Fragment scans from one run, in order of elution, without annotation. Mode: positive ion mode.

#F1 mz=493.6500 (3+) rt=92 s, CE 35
peak_mz <- c(682.8065, 662.2599, 619.2501, 359.1822, 349.7546, 324.6979, 296.9008, 260.4729, 229.1660, 221.1378, 217.2791, 199.1256, 193.9147, 187.9321, 177.1115, 173.4663, 173.4574, 133.0854)
abundance <- c(0.22, 0.18, 0.19, 0.18, 0.18, 0.19, 0.18, 0.19, 0.19, 0.27, 0.18, 0.22, 0.16, 0.17, 0.68, 0.57, 1.00, 0.71)

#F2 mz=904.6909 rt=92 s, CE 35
peak_mz <- c(888.6653, 252.1553, 248.3029, 232.8430, 228.2700, 222.9340, 176.0542, 133.0855, 117.0901, 103.0880, 99.1128)
abundance <- c(0.68, 0.46, 0.47, 0.48, 0.48, 0.44, 0.46, 1.00, 0.34, 0.29, 0.29)

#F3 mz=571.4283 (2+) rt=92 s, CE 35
peak_mz <- c(993.7454, 822.7720, 604.2371, 604.1818, 460.3239, 443.5696, 428.7631, 385.3682, 385.2618, 297.1971, 293.0763, 287.9651, 247.8310, 221.1376, 200.7154, 177.1115, 173.4604, 133.0854)
abundance <- c(0.11, 0.10, 0.10, 0.09, 0.08, 0.09, 0.14, 0.10, 0.08, 0.11, 0.09, 0.09, 0.09, 0.16, 0.09, 0.36, 1.00, 0.64)

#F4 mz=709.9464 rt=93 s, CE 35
peak_mz <- c(707.2754, 686.1226, 683.6505, 664.4634, 608.3985, 552.3342, 551.3268, 496.2733, 495.2702, 440.2095, 402.4011, 315.3837, 221.1390, 194.8835, 177.1130, 133.0864, 89.0600, 87.0444)
abundance <- c(0.10, 0.11, 0.10, 0.26, 0.35, 0.24, 0.11, 0.42, 0.18, 0.15, 0.11, 0.11, 0.14, 0.11, 0.27, 0.57, 1.00, 0.35)

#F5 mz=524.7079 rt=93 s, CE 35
peak_mz <- c(459.7674, 343.1828, 295.2723, 177.1116, 133.0853, 98.8633, 94.9642, 89.0593, 85.1011)
abundance <- c(0.30, 0.34, 0.31, 0.56, 1.00, 0.28, 0.29, 0.98, 0.37)

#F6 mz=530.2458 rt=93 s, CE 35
peak_mz <- c(483.1068, 482.4364, 380.1199, 379.2734, 299.2420, 193.9234, 188.0039, 171.9323, 158.1777)
abundance <- c(0.82, 0.81, 0.99, 1.00, 0.88, 0.78, 0.76, 0.82, 0.78)

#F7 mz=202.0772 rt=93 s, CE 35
peak_mz <- c(202.0771, 173.4623, 106.3449, 93.7335, 87.7642, 77.8601, 74.7277, 72.2590, 61.8151)
abundance <- c(1.00, 0.16, 0.03, 0.03, 0.03, 0.03, 0.03, 0.03, 0.03)

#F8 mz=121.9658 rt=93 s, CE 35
peak_mz <- c(115.8486, 95.0050, 94.0704, 93.0573, 82.9194, 80.0492, 63.0556)
abundance <- c(0.71, 0.68, 0.79, 0.80, 0.69, 1.00, 0.75)

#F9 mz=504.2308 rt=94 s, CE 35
peak_mz <- c(426.4935, 407.2474, 371.2692, 335.2939, 319.1031, 281.8775, 95.0851, 71.0429)
abundance <- c(0.74, 1.00, 0.80, 0.90, 0.75, 0.83, 0.76, 0.80)

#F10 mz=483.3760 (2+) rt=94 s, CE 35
peak_mz <- c(766.3208, 580.1902, 494.3954, 487.7637, 428.1649, 400.2759, 283.1737, 270.0582, 220.4007, 204.2344, 199.6100, 184.4086, 173.4667, 173.4572, 171.7085, 145.7917, 134.0882, 133.0853)
abundance <- c(0.19, 0.18, 0.18, 0.17, 0.19, 0.17, 0.26, 0.19, 0.16, 0.14, 0.16, 0.14, 0.45, 1.00, 0.13, 0.12, 0.13, 0.58)

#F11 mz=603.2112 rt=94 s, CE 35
peak_mz <- c(489.2008, 454.4747, 426.2715, 409.2452, 380.2738, 353.8522, 268.0154, 232.0178, 102.9361, 89.0595, 87.9397)
abundance <- c(0.37, 0.19, 0.87, 1.00, 0.18, 0.22, 0.16, 0.19, 0.17, 0.31, 0.21)

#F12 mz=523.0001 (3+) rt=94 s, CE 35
peak_mz <- c(1372.2485, 1357.5779, 815.8970, 747.2585, 426.2708, 409.2461, 252.2406, 221.1381, 182.0883, 177.1115, 173.4650, 173.4556, 172.3755, 140.2235, 133.0853, 131.3479)
abundance <- c(0.18, 0.18, 0.16, 0.15, 0.23, 0.46, 0.14, 0.29, 0.13, 0.21, 1.00, 0.54, 0.13, 0.11, 0.75, 0.11)

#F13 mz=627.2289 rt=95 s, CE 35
peak_mz <- c(610.7956, 573.3321, 513.2193, 450.2891, 433.2614, 343.8806, 328.8016, 177.1118, 133.0854, 89.0595)
abundance <- c(0.42, 0.43, 0.78, 1.00, 0.43, 0.48, 0.48, 0.43, 0.51, 0.74)

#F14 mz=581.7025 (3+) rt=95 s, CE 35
peak_mz <- c(1725.1008, 1358.2863, 621.0482, 537.5353, 282.2782, 280.2632, 277.3140, 255.1446, 230.1105, 221.1381, 177.1118, 173.4607, 147.3778, 147.3687, 147.3605, 147.3519, 147.3425, 147.3338)
abundance <- c(0.45, 0.53, 0.39, 0.79, 0.75, 0.40, 0.39, 0.40, 0.38, 0.65, 0.53, 0.93, 0.38, 0.66, 1.00, 0.55, 0.40, 0.46)

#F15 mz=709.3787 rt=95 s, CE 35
peak_mz <- c(664.4615, 664.3613, 663.4581, 608.3982, 607.3952, 552.3354, 551.3322, 496.2727, 496.2299, 495.2694, 440.2099, 439.2063, 384.1472, 383.1438, 328.0834, 327.0800)
abundance <- c(1.00, 0.02, 0.06, 0.53, 0.10, 0.42, 0.12, 0.73, 0.02, 0.37, 0.40, 0.30, 0.26, 0.26, 0.12, 0.14)

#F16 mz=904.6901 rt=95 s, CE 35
peak_mz <- c(699.9086, 592.0421, 544.1909, 515.2114, 412.0549, 371.3026, 351.7637, 274.1303, 260.3093, 249.9220, 247.1671, 234.2412, 223.7586, 220.0655, 189.8994, 177.1124, 173.9429, 133.0854)
abundance <- c(0.85, 0.89, 0.70, 0.69, 0.71, 0.70, 0.75, 0.75, 0.64, 0.70, 0.76, 0.71, 0.80, 0.67, 0.72, 0.75, 0.73, 1.00)

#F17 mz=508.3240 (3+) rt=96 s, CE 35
peak_mz <- c(1096.8368, 725.5557, 565.1156, 492.4320, 492.2943, 491.4300, 491.2905, 436.2321, 435.2281, 429.2278, 380.1698, 379.1682, 221.1377, 177.1113, 173.4666, 173.4573, 165.1194, 133.0853)
abundance <- c(0.20, 0.18, 0.17, 0.23, 0.47, 0.67, 0.25, 0.36, 0.21, 0.23, 0.31, 0.25, 0.20, 0.31, 0.41, 1.00, 0.17, 0.64)

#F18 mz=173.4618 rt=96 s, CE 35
peak_mz <- c(173.4626, 138.4717, 90.8182, 71.2265, 70.0388, 59.3669, 53.7249, 52.8109, 50.3580)
abundance <- c(1.00, 0.10, 0.11, 0.10, 0.13, 0.09, 0.10, 0.11, 0.10)

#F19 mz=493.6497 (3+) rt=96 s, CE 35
peak_mz <- c(1345.9808, 999.2831, 668.0667, 476.9693, 471.7956, 447.4933, 364.1757, 295.7056, 283.3990, 283.1742, 221.1384, 200.2566, 177.1117, 173.4632, 173.4539, 133.0854)
abundance <- c(0.14, 0.13, 0.16, 0.15, 0.14, 0.13, 0.24, 0.12, 0.12, 0.12, 0.10, 0.12, 0.31, 1.00, 0.21, 0.46)

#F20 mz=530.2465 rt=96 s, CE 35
peak_mz <- c(283.2625, 274.0706, 185.9375, 101.0403, 80.0255)
abundance <- c(1.00, 0.40, 0.46, 0.43, 0.45)

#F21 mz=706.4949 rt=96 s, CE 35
peak_mz <- c(663.4588, 607.3943, 551.3320, 518.1033, 495.2693, 439.2061, 383.1443, 375.2514, 359.0946, 327.0798, 134.0614, 129.9741)
abundance <- c(0.77, 0.56, 0.55, 0.08, 1.00, 0.55, 0.25, 0.08, 0.08, 0.18, 0.07, 0.08)

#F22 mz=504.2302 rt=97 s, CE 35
peak_mz <- c(483.8622, 473.3496, 407.2477, 404.2512, 342.0497, 218.0533, 212.7820, 199.1687, 180.1420, 169.8336, 151.0959, 89.0591)
abundance <- c(0.41, 0.33, 0.66, 0.38, 0.33, 0.34, 0.34, 1.00, 0.34, 0.37, 0.52, 0.48)

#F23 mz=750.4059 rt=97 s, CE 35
peak_mz <- c(750.4057, 734.3751, 709.3798, 693.3483, 653.3183, 487.1824, 471.1506)
abundance <- c(0.23, 0.03, 1.00, 0.17, 0.02, 0.02, 0.02)

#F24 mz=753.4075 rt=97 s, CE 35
peak_mz <- c(753.4077, 712.3810, 711.3789, 696.3493, 656.3168, 227.1998)
abundance <- c(0.08, 1.00, 0.05, 0.19, 0.02, 0.02)

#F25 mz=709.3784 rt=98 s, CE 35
peak_mz <- c(664.4613, 663.4575, 608.3983, 607.3948, 552.3354, 551.3331, 496.2726, 495.2694, 440.2099, 439.2063, 384.1469, 383.1437, 328.0836, 327.0799)
abundance <- c(1.00, 0.07, 0.51, 0.08, 0.39, 0.10, 0.77, 0.38, 0.40, 0.27, 0.24, 0.25, 0.09, 0.14)

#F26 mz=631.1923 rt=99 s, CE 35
peak_mz <- c(586.4371, 530.3751, 474.3128, 418.2503, 372.1007, 362.1877, 358.0686, 357.0674, 356.0702, 355.0694, 306.1248, 299.0610, 287.0062, 286.0099, 285.0089, 225.0426, 223.0629, 91.0569)
abundance <- c(0.96, 0.50, 1.00, 0.38, 0.09, 0.22, 0.14, 0.12, 0.26, 0.14, 0.12, 0.12, 0.09, 0.09, 0.10, 0.11, 0.10, 0.16)

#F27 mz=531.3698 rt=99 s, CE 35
peak_mz <- c(487.8711, 174.6901, 173.4672, 173.4579, 154.3112, 135.2656, 111.9057, 105.5735, 101.6749, 92.7722, 91.5958, 91.1931, 90.3420, 85.2212, 82.6827, 80.1421, 75.2572, 72.9253)
abundance <- c(0.15, 0.12, 0.39, 1.00, 0.11, 0.12, 0.11, 0.11, 0.13, 0.12, 0.11, 0.11, 0.14, 0.12, 0.16, 0.11, 0.10, 0.15)

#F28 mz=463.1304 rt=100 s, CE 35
peak_mz <- c(359.0281, 355.0695, 299.0609, 297.0817, 285.0091, 283.0296, 281.0504, 268.9780, 266.9977, 227.0214, 225.0423, 223.0629, 171.1370, 167.0547, 149.0444, 91.0569, 87.0437, 73.0464)
abundance <- c(0.09, 0.29, 1.00, 0.17, 0.18, 0.22, 0.23, 0.06, 0.06, 0.08, 0.82, 0.57, 0.07, 0.13, 0.13, 0.19, 0.09, 0.15)

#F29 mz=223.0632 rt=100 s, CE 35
peak_mz <- c(209.0106, 162.0466, 161.0165, 149.0227, 81.9598, 73.0282, 68.9908)
abundance <- c(1.00, 0.29, 0.29, 0.39, 0.25, 0.46, 0.27)

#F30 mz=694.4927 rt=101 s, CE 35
peak_mz <- c(557.0704, 495.2652, 452.7802, 355.9603, 164.1481, 132.1292, 87.0437)
abundance <- c(0.60, 1.00, 0.59, 0.65, 0.62, 0.51, 0.90)

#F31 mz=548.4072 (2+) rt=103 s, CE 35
peak_mz <- c(1078.7721, 993.7482, 992.7442, 975.7163, 769.1717, 740.4645, 548.4028, 385.3459, 383.3300, 341.3422, 221.1381, 219.1216, 177.1114, 173.4668, 173.4576, 133.0854, 131.0698, 117.0905)
abundance <- c(0.19, 0.22, 0.80, 0.21, 0.16, 0.20, 0.16, 0.14, 0.20, 0.16, 0.13, 0.17, 0.46, 0.23, 0.57, 1.00, 0.22, 0.24)

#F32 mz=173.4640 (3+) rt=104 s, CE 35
peak_mz <- c(208.3826, 173.4637, 155.8520, 147.3732, 147.3624, 147.3543, 147.3423, 147.3345, 147.3238, 145.1004, 144.9968, 131.1413, 131.0849, 124.7020, 121.5765, 100.5643, 82.6075, 74.6843)
abundance <- c(0.17, 0.36, 0.17, 0.31, 0.27, 0.31, 0.22, 0.19, 0.17, 0.19, 0.19, 0.18, 1.00, 0.19, 0.17, 0.17, 0.17, 0.17)

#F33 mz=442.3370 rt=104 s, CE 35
peak_mz <- c(270.0197, 218.7532, 209.0188, 203.0140, 144.0455)
abundance <- c(1.00, 1.00, 0.90, 0.91, 0.92)

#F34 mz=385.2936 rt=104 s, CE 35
peak_mz <- c(385.2922, 324.3256, 295.7546, 231.1711, 124.9403, 81.0696)
abundance <- c(1.00, 0.15, 0.07, 0.07, 0.06, 0.09)

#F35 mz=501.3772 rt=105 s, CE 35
peak_mz <- c(501.3764, 425.9532, 418.1807, 395.1992, 186.9759, 171.1010, 149.0957, 97.1010, 95.0851, 92.0679, 69.0695)
abundance <- c(1.00, 0.10, 0.10, 0.10, 0.10, 0.10, 0.11, 0.09, 0.09, 0.09, 0.11)

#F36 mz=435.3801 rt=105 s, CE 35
peak_mz <- c(160.1392, 107.0850, 89.0593, 87.0436)
abundance <- c(0.63, 0.71, 1.00, 0.75)

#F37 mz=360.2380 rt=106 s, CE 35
peak_mz <- c(233.0057, 129.0176, 115.0748, 71.0852, 69.0697, 66.0138)
abundance <- c(0.49, 0.86, 0.50, 1.00, 0.70, 0.38)

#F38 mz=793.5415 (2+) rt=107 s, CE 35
peak_mz <- c(904.7510, 603.2024, 449.8586, 380.1496, 348.4436, 264.8515, 184.7428, 173.4660, 173.4569, 171.1721, 169.2715, 162.2697, 148.1933, 147.2673, 134.8014)
abundance <- c(0.31, 0.32, 0.39, 0.30, 0.33, 0.31, 0.28, 0.52, 1.00, 0.25, 0.24, 0.23, 0.23, 0.26, 0.24)

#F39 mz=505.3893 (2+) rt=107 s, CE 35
peak_mz <- c(816.6365, 652.4082, 635.3828, 591.3558, 547.3306, 503.3047, 496.8746, 459.2789, 362.7230, 362.2213, 341.3408, 265.1636, 243.1505, 221.1376, 199.1246, 177.1115, 133.0854, 102.0671)
abundance <- c(0.08, 0.10, 0.12, 0.14, 0.16, 0.14, 0.09, 0.09, 0.09, 0.44, 0.09, 0.09, 0.11, 0.31, 0.22, 0.54, 1.00, 0.10)

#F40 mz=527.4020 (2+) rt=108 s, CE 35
peak_mz <- c(696.4385, 652.4114, 635.3848, 591.3589, 547.3321, 518.8895, 503.3063, 384.2359, 341.3415, 265.1640, 243.1507, 221.1378, 199.1248, 177.1116, 173.4588, 133.0854, 117.0905, 102.0671)
abundance <- c(0.07, 0.09, 0.10, 0.12, 0.08, 0.09, 0.08, 0.26, 0.10, 0.10, 0.08, 0.26, 0.15, 0.43, 0.08, 1.00, 0.10, 0.09)

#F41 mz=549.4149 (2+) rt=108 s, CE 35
peak_mz <- c(740.4608, 696.4352, 679.4088, 652.4086, 635.3829, 591.3568, 547.3305, 540.9005, 406.7498, 406.2479, 341.3406, 265.1638, 243.1507, 221.1377, 199.1246, 177.1116, 133.0855, 117.0905)
abundance <- c(0.09, 0.10, 0.09, 0.09, 0.12, 0.11, 0.10, 0.13, 0.09, 0.24, 0.10, 0.10, 0.10, 0.29, 0.18, 0.50, 1.00, 0.11)

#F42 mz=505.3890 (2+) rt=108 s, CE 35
peak_mz <- c(654.4178, 593.3619, 489.8671, 460.2846, 363.7261, 363.2247, 362.7239, 342.3449, 222.1407, 221.6397, 221.1375, 199.1250, 178.1147, 177.1117, 173.4601, 134.0888, 133.0854, 117.0905)
abundance <- c(0.07, 0.10, 0.07, 0.08, 0.31, 0.32, 0.09, 0.07, 0.11, 0.14, 0.19, 0.09, 0.16, 0.43, 0.10, 0.28, 1.00, 0.07)

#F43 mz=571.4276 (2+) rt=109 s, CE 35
peak_mz <- c(904.6881, 740.4606, 696.4348, 679.4098, 635.3834, 563.4152, 562.9136, 436.7742, 428.2607, 353.2167, 341.3409, 265.1640, 243.1507, 221.1378, 199.1246, 177.1117, 133.0855, 117.0906)
abundance <- c(0.11, 0.10, 0.10, 0.09, 0.09, 0.10, 0.11, 0.09, 0.15, 0.09, 0.14, 0.10, 0.10, 0.30, 0.17, 0.50, 1.00, 0.10)

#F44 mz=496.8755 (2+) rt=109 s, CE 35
peak_mz <- c(591.3576, 503.3068, 479.3920, 479.3565, 437.3307, 297.1536, 283.1745, 251.1482, 241.2155, 227.2001, 221.1379, 199.1247, 177.1114, 173.4663, 173.4570, 133.0854, 131.0697, 103.0385)
abundance <- c(0.12, 0.10, 0.12, 0.37, 0.09, 0.41, 0.36, 0.09, 0.21, 0.12, 0.19, 0.09, 0.48, 0.19, 0.34, 1.00, 0.08, 0.39)

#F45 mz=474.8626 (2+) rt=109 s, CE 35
peak_mz <- c(792.7474, 686.7986, 558.9175, 515.3116, 345.0443, 322.3832, 227.3846, 212.6138, 177.1116, 173.4670, 173.4582, 162.8472, 159.7170, 147.6947, 133.0854, 104.1037, 98.6547, 96.7980)
abundance <- c(0.13, 0.15, 0.15, 0.13, 0.12, 0.16, 0.12, 0.12, 0.38, 0.24, 1.00, 0.15, 0.10, 0.11, 0.73, 0.10, 0.09, 0.07)

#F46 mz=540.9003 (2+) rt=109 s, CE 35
peak_mz <- c(1036.7721, 679.4023, 652.4109, 591.3610, 523.4200, 523.3842, 406.2494, 341.1802, 327.2009, 241.2154, 221.1376, 199.1244, 177.1115, 173.4655, 173.4559, 133.0854, 117.0906, 103.0385)
abundance <- c(0.09, 0.08, 0.09, 0.09, 0.18, 0.08, 0.09, 0.24, 0.32, 0.16, 0.29, 0.08, 0.45, 0.18, 0.16, 1.00, 0.09, 0.10)

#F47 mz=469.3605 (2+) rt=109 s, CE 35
peak_mz <- c(746.5846, 549.3350, 505.3141, 504.3076, 461.2832, 453.3395, 452.4464, 341.2112, 340.7099, 260.1638, 222.1402, 221.1379, 199.6270, 178.1146, 177.1115, 173.4594, 134.0887, 133.0853)
abundance <- c(0.09, 0.12, 0.10, 0.12, 0.09, 0.17, 0.13, 0.20, 0.22, 0.08, 0.11, 0.20, 0.12, 0.14, 0.54, 0.11, 0.21, 1.00)

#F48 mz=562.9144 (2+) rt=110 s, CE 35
peak_mz <- c(1080.7924, 723.4360, 679.4059, 621.4853, 547.3258, 341.3404, 309.1890, 284.0876, 265.1646, 243.1503, 221.1380, 199.1248, 177.1116, 173.4616, 155.0986, 133.0854, 131.0699, 117.0905)
abundance <- c(0.15, 0.11, 0.11, 0.08, 0.12, 0.11, 0.09, 0.09, 0.09, 0.08, 0.20, 0.12, 0.56, 0.64, 0.12, 1.00, 0.09, 0.11)

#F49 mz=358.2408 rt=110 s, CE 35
peak_mz <- c(308.5299, 205.4983, 199.8307, 173.4619, 147.3841, 147.3739, 147.3629, 147.3539, 147.3426, 147.3336, 102.8277, 95.0962, 92.5798, 87.6918, 75.5134, 67.0542, 66.5006, 66.3788)
abundance <- c(0.65, 0.44, 0.45, 1.00, 0.45, 0.68, 0.84, 0.85, 0.58, 0.64, 0.44, 0.50, 0.47, 0.49, 0.50, 0.47, 0.50, 0.57)

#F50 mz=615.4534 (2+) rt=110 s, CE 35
peak_mz <- c(1116.8723, 1112.4448, 1041.3268, 828.5117, 740.4662, 679.4114, 652.4061, 635.3839, 488.5181, 265.1636, 221.1378, 200.5672, 177.1116, 175.0958, 173.4682, 173.4592, 133.0854, 117.0905)
abundance <- c(0.07, 0.07, 0.07, 0.09, 0.08, 0.08, 0.07, 0.07, 0.06, 0.07, 0.19, 0.07, 0.50, 0.10, 0.12, 0.62, 1.00, 0.10)

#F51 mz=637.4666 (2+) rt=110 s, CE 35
peak_mz <- c(1036.7656, 916.5660, 872.5396, 784.4877, 637.4665, 629.4553, 628.9534, 494.2991, 385.3680, 353.2170, 341.3411, 243.1507, 221.1379, 199.1247, 177.1117, 173.4570, 133.0855, 117.0905)
abundance <- c(0.08, 0.09, 0.09, 0.10, 0.11, 0.10, 0.10, 0.08, 0.13, 0.11, 0.15, 0.11, 0.27, 0.10, 0.55, 0.15, 1.00, 0.15)

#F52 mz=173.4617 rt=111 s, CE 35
peak_mz <- c(166.1609, 138.8363, 114.0821, 57.8938)
abundance <- c(0.81, 0.83, 1.00, 0.90)

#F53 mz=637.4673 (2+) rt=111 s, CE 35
peak_mz <- c(1157.7012, 1156.6948, 638.9741, 630.4600, 293.1655, 262.1539, 251.5124, 222.1414, 221.6393, 221.1382, 178.1151, 177.1116, 173.4656, 173.4559, 134.0888, 133.0854, 131.0697, 117.0907)
abundance <- c(0.12, 0.29, 0.16, 0.12, 0.11, 0.12, 0.12, 0.11, 0.14, 0.22, 0.16, 0.68, 0.89, 0.76, 0.18, 1.00, 0.10, 0.18)

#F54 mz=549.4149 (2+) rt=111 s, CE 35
peak_mz <- c(740.4653, 723.4342, 696.4384, 635.3862, 547.3312, 540.9015, 406.2486, 341.3416, 265.1645, 243.1504, 239.1465, 221.1375, 199.1253, 177.1118, 173.4651, 173.4559, 133.0854, 117.0905)
abundance <- c(0.16, 0.17, 0.20, 0.19, 0.24, 0.19, 0.26, 0.16, 0.19, 0.19, 0.17, 0.22, 0.20, 0.57, 0.33, 0.18, 1.00, 0.16)

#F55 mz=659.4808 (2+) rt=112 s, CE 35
peak_mz <- c(1200.7246, 1127.8333, 1083.8055, 1039.7798, 661.4889, 660.9859, 652.9742, 652.4727, 342.3446, 341.3415, 222.1410, 221.1378, 199.1250, 178.1150, 177.1116, 134.0888, 133.0854, 117.0905)
abundance <- c(0.11, 0.10, 0.12, 0.09, 0.12, 0.21, 0.10, 0.25, 0.10, 0.08, 0.11, 0.22, 0.08, 0.15, 0.48, 0.24, 1.00, 0.17)

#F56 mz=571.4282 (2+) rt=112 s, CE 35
peak_mz <- c(904.6918, 723.4352, 679.4089, 652.4111, 635.3843, 563.4162, 436.7737, 428.7615, 428.2603, 341.3405, 309.1895, 243.6527, 243.1504, 221.1377, 199.1251, 177.1115, 173.4637, 133.0854)
abundance <- c(0.11, 0.11, 0.10, 0.14, 0.18, 0.17, 0.16, 0.09, 0.26, 0.14, 0.12, 0.11, 0.10, 0.38, 0.22, 0.48, 0.58, 1.00)

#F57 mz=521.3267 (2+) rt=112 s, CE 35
peak_mz <- c(922.5646, 921.5583, 920.5549, 904.5335, 903.5287, 816.4934, 269.1529, 225.1268, 221.1378, 177.1115, 173.4657, 173.4564, 147.0800, 133.0854, 131.0849, 121.0644, 106.0727, 105.0694)
abundance <- c(0.03, 0.16, 0.32, 0.04, 0.07, 0.06, 0.03, 0.09, 0.03, 0.10, 0.03, 0.04, 0.05, 0.21, 0.03, 0.06, 0.09, 1.00)

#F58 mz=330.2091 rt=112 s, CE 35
peak_mz <- c(298.0173, 284.3219, 272.1989, 168.1646, 113.0582, 98.9837, 96.9158, 90.9933, 84.9795, 59.9094)
abundance <- c(0.37, 0.34, 0.44, 0.33, 0.33, 1.00, 0.41, 0.34, 0.34, 0.36)

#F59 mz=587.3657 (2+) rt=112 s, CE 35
peak_mz <- c(1053.6351, 1052.6322, 1035.6079, 948.5713, 696.4362, 373.2159, 269.1526, 243.1506, 225.1264, 221.1376, 199.1243, 177.1114, 173.4662, 173.4567, 147.0797, 133.0853, 131.0848, 121.0641)
abundance <- c(0.23, 1.00, 0.13, 0.14, 0.08, 0.11, 0.09, 0.08, 0.29, 0.21, 0.10, 0.29, 0.11, 0.15, 0.15, 0.63, 0.09, 0.19)

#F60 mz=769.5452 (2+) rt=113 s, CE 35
peak_mz <- c(1301.9291, 1257.9025, 1213.8760, 1169.8490, 762.0355, 761.5341, 385.3680, 353.2169, 341.3413, 309.1904, 265.1642, 243.1510, 221.1380, 199.1249, 177.1118, 134.0889, 133.0856, 131.0700)
abundance <- c(0.10, 0.10, 0.10, 0.08, 0.18, 0.16, 0.11, 0.09, 0.15, 0.09, 0.08, 0.08, 0.28, 0.11, 0.51, 0.11, 1.00, 0.08)

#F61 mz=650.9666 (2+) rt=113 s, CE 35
peak_mz <- c(1256.9072, 1037.8198, 449.2366, 435.1980, 353.2172, 341.3417, 327.9306, 244.0648, 221.1377, 177.1115, 173.4637, 146.0935, 142.2211, 137.6956, 135.9620, 133.0855, 121.8798, 117.0906)
abundance <- c(0.17, 0.12, 0.11, 0.12, 0.15, 0.12, 0.12, 0.11, 0.27, 0.52, 1.00, 0.14, 0.09, 0.09, 0.08, 1.00, 0.09, 0.20)

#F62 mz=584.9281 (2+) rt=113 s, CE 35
peak_mz <- c(1061.1073, 721.3149, 575.7490, 519.6522, 371.2273, 333.0021, 330.4447, 309.1897, 307.8871, 302.0354, 255.4129, 255.3206, 221.5373, 205.8815, 197.3376, 177.1113, 173.4624, 133.0854)
abundance <- c(0.25, 0.23, 0.22, 0.27, 0.27, 0.21, 0.22, 0.21, 0.20, 0.20, 0.21, 0.23, 0.20, 0.18, 0.20, 0.54, 0.56, 1.00)

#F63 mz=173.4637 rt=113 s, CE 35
peak_mz <- c(173.4633, 164.4621, 132.7803, 103.5248, 99.2509, 90.3667, 59.8221, 57.3838, 57.0697, 56.4500, 54.0099, 50.6888, 50.0033)
abundance <- c(1.00, 0.07, 0.07, 0.07, 0.07, 0.08, 0.07, 0.07, 0.07, 0.07, 0.07, 0.06, 0.08)

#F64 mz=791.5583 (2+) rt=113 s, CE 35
peak_mz <- c(1216.3279, 1125.8198, 1004.6230, 791.5581, 783.5443, 783.0443, 353.2147, 342.3432, 341.3408, 309.1894, 297.3145, 265.1640, 221.1380, 199.1246, 177.1114, 175.0959, 173.4608, 133.0854)
abundance <- c(0.06, 0.07, 0.06, 0.24, 0.09, 0.14, 0.06, 0.06, 0.18, 0.06, 0.06, 0.06, 0.13, 0.11, 0.42, 0.09, 0.66, 1.00)

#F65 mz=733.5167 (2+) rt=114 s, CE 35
peak_mz <- c(1229.8674, 1184.8402, 1141.8177, 960.5941, 733.5164, 725.5042, 725.0033, 397.2430, 357.3360, 353.2164, 313.3091, 265.1638, 229.6509, 221.1377, 199.1247, 177.1115, 173.4614, 133.0854)
abundance <- c(0.13, 0.13, 0.13, 0.13, 0.34, 0.27, 0.18, 0.13, 0.17, 0.16, 0.32, 0.16, 0.12, 0.46, 0.22, 0.65, 0.29, 1.00)

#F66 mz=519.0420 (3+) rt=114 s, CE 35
peak_mz <- c(960.5927, 860.6667, 816.6443, 568.8550, 547.3340, 503.3050, 385.3682, 353.2166, 341.3405, 309.1898, 265.1639, 243.1509, 221.1378, 199.1248, 177.1116, 173.4605, 155.0985, 133.0855)
abundance <- c(0.10, 0.10, 0.10, 0.11, 0.14, 0.12, 0.11, 0.14, 0.11, 0.12, 0.15, 0.17, 0.44, 0.19, 0.67, 0.62, 0.14, 1.00)

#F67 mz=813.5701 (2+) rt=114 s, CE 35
peak_mz <- c(1300.9236, 1257.9031, 1136.6929, 1004.6172, 813.5702, 805.5580, 805.0572, 385.3676, 353.2170, 341.3412, 309.1903, 265.1640, 251.6645, 243.1508, 221.1379, 199.1248, 177.1117, 173.4648)
abundance <- c(0.14, 0.15, 0.14, 0.13, 0.67, 0.31, 0.21, 0.20, 0.15, 0.31, 0.15, 0.16, 0.16, 0.16, 0.58, 0.26, 1.00, 0.22)

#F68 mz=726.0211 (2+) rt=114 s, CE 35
peak_mz <- c(1333.8068, 1217.8373, 1097.6266, 965.5438, 728.2520, 728.0071, 727.5253, 719.0122, 711.5600, 386.3704, 342.3451, 222.1405, 221.1376, 177.1116, 173.4620, 134.0888, 133.0855, 131.0698)
abundance <- c(0.10, 0.13, 0.10, 0.14, 0.22, 0.13, 0.50, 0.33, 0.15, 0.11, 0.11, 0.14, 0.19, 0.41, 0.67, 0.23, 1.00, 0.11)

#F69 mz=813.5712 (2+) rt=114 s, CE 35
peak_mz <- c(1389.9764, 1302.9302, 1301.9241, 1257.8987, 1137.6992, 815.0762, 806.0586, 805.5586, 385.3668, 353.2160, 341.3406, 265.1634, 251.6638, 221.1375, 199.1244, 178.1145, 177.1114, 173.4629)
abundance <- c(0.17, 0.15, 0.21, 0.20, 0.16, 0.18, 0.25, 0.32, 0.25, 0.16, 0.32, 0.19, 0.16, 0.49, 0.32, 0.17, 1.00, 0.46)

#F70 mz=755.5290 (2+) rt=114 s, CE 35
peak_mz <- c(1272.8950, 1229.8680, 1140.8138, 960.5913, 755.5295, 747.5187, 747.0164, 357.3360, 353.2166, 313.3091, 265.1640, 221.1378, 199.1246, 177.1116, 175.0960, 173.4667, 173.4574, 133.0854)
abundance <- c(0.08, 0.11, 0.10, 0.09, 0.29, 0.15, 0.14, 0.11, 0.10, 0.20, 0.12, 0.30, 0.15, 0.53, 0.09, 0.09, 0.20, 1.00)

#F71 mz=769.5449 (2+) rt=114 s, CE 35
peak_mz <- c(1347.9584, 1303.9365, 1259.9122, 1215.8734, 771.5518, 771.0496, 763.0365, 762.5365, 342.3445, 341.3413, 309.1901, 222.1409, 221.1378, 199.1249, 178.1148, 177.1115, 134.0888, 133.0854)
abundance <- c(0.09, 0.13, 0.12, 0.10, 0.45, 0.66, 0.12, 0.30, 0.10, 0.13, 0.10, 0.10, 0.19, 0.10, 0.13, 0.47, 0.24, 1.00)

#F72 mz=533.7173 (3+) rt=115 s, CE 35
peak_mz <- c(1585.9089, 573.4737, 378.0615, 316.0957, 221.1378, 184.3062, 177.1116, 173.4611, 150.3127, 137.5676, 133.0854)
abundance <- c(0.14, 0.11, 0.10, 0.10, 0.27, 0.10, 0.23, 1.00, 0.08, 0.08, 0.93)

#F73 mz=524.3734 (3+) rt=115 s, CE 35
peak_mz <- c(960.5870, 635.3839, 591.3582, 547.3307, 503.3056, 357.3366, 313.3094, 309.1900, 265.1641, 251.6638, 243.1505, 221.1377, 199.1246, 177.1116, 173.4663, 173.4570, 155.0983, 133.0854)
abundance <- c(0.06, 0.09, 0.07, 0.06, 0.07, 0.07, 0.11, 0.10, 0.13, 0.06, 0.07, 0.32, 0.15, 0.55, 0.09, 0.16, 0.09, 1.00)

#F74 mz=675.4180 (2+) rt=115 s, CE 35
peak_mz <- c(1229.7435, 1228.7383, 916.5657, 872.5397, 784.4882, 666.9642, 373.2165, 309.1904, 269.1526, 225.1268, 221.1377, 199.1245, 177.1115, 175.0957, 173.4585, 147.0800, 133.0854, 121.0642)
abundance <- c(0.15, 0.46, 0.09, 0.10, 0.09, 0.09, 0.17, 0.09, 0.10, 0.35, 0.27, 0.13, 0.52, 0.08, 0.30, 0.16, 1.00, 0.14)

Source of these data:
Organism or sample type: Homo sapiens
Acquired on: Obitrap ID-X Tribrid
Clinical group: deceased body donor
Decomposition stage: Skeletonised
Time: 219 days post-mortem
Method: HILIC, positive ESI, metabolomics
Material: tibial bone
Title: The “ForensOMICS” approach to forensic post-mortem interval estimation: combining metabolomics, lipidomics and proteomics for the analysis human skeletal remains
